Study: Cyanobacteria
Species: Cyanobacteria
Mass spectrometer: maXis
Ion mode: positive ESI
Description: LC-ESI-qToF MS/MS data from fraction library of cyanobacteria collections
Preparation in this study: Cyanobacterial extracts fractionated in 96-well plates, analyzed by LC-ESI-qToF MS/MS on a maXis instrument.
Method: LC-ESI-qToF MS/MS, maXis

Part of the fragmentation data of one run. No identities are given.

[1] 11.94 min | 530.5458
++++ [> 50 %]: 226.951 | +++ [15–50 %]: 528.446 158.962 | ++ [4–15 %]: 528.554 527.408 525.627 524.601 523.595 506.124 473.262 430.912 398.367 362.923 336.918 308.905 276.159 141.072 121.110

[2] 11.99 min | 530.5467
++++ [> 50 %]: 226.950 | +++ [15–50 %]: 528.534 528.448 362.923 158.961 | ++ [4–15 %]: 528.070 527.400 498.911 488.765 488.483 432.912 430.915 403.172 308.320 282.261 254.890 227.961 136.111

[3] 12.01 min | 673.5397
++++ [> 50 %]: 235.127 184.130 | +++ [15–50 %]: 671.469 671.431 669.513 652.602 575.573 430.907 400.272 374.263 362.921 286.177 236.131 226.948 200.951 198.141 194.128 179.104

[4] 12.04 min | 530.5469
++++ [> 50 %]: 226.950 | +++ [15–50 %]: 528.538 | ++ [4–15 %]: 527.518 527.414 460.830 430.910 420.863 393.005 362.930 354.097 298.318 275.332 242.276 227.003 226.862 163.142 158.962 122.989

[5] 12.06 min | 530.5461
++++ [> 50 %]: 226.947 | ++ [4–15 %]: 528.547 528.497 528.421 524.598 523.594 515.242 514.143 498.305 491.283 453.783 430.916 398.359 383.186 362.926 327.894 243.942 158.964

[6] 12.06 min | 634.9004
++++ [> 50 %]: 362.919 226.948 158.962 | +++ [15–50 %]: 632.480 430.910 363.926 | ++ [4–15 %]: 632.097 631.476 536.578 535.316 498.902 363.976 294.983 229.956 228.949 209.101 159.966 109.024

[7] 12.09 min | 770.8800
++++ [> 50 %]: 498.899 226.950 | +++ [15–50 %]: 634.873 566.885 430.910 363.921 362.922 | ++ [4–15 %]: 702.850 567.893 499.903 494.563 429.814 364.219 353.249 227.951 158.964 146.117 143.028

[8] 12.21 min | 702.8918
++++ [> 50 %]: 430.912 226.950 | +++ [15–50 %]: 498.902 362.926 158.962 | ++ [4–15 %]: 700.734 700.662 700.528 699.510 634.873 619.291 566.890 494.564 432.916 431.914 363.932 294.943 122.095

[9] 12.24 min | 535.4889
++++ [> 50 %]: 533.831 533.357 532.532 532.472 453.776 430.909 226.952 | +++ [15–50 %]: 533.520 533.462 532.857 531.510 424.871 362.926 338.667 234.999 201.859 158.963 128.949

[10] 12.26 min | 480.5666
++++ [> 50 %]: 479.020 477.415 437.513 430.968 392.191 346.987 256.260 254.284 244.260 240.269 195.059

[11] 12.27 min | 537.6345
++++ [> 50 %]: 535.471 | +++ [15–50 %]: 535.566 534.546 520.585 496.364 493.554 490.435 469.238 361.170 355.916 336.934 314.813 302.931 284.352 282.308 271.318 254.280 163.061

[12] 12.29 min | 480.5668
++++ [> 50 %]: 478.923 478.495 478.331 478.266 477.378 464.518 439.133 345.013 328.873 277.940 270.312 268.297 257.309 257.271 225.118 158.964 140.963

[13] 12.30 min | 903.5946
++++ [> 50 %]: 226.948 | +++ [15–50 %]: 901.692 770.847 702.856 634.877 566.885 494.564 430.909 362.924 | ++ [4–15 %]: 838.830 621.762 498.899 407.299 399.222 366.233 226.751 175.144 158.961

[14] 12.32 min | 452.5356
++++ [> 50 %]: 404.077 379.311 259.022 | +++ [15–50 %]: 450.356 450.244 336.826 256.259 228.262 216.925 200.949 188.983 175.914

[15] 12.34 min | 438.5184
++++ [> 50 %]: 405.959 368.871 337.268 268.290 208.047 158.967 | +++ [15–50 %]: 371.148 253.875

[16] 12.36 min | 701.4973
++++ [> 50 %]: 430.911 362.228 226.951 | +++ [15–50 %]: 566.887 498.899 363.231 362.927 | ++ [4–15 %]: 699.581 699.515 613.454 607.459 476.510 465.242 452.283 431.916 227.951 181.856 158.963

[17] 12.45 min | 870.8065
++++ [> 50 %]: 226.948 | +++ [15–50 %]: 566.889 430.909 362.926 158.959 | ++ [4–15 %]: 868.590 867.793 867.559 802.533 667.518 634.879 595.286 593.270 438.462 432.998 374.841 281.202 227.947

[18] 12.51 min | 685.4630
++++ [> 50 %]: 685.464

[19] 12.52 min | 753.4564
++++ [> 50 %]: 686.460 685.460 | +++ [15–50 %]: 709.406 158.966 | ++ [4–15 %]: 753.447 751.591 749.554 711.414 686.563 566.887 481.176 430.932 393.248 382.270 379.213 261.151 226.962 200.957
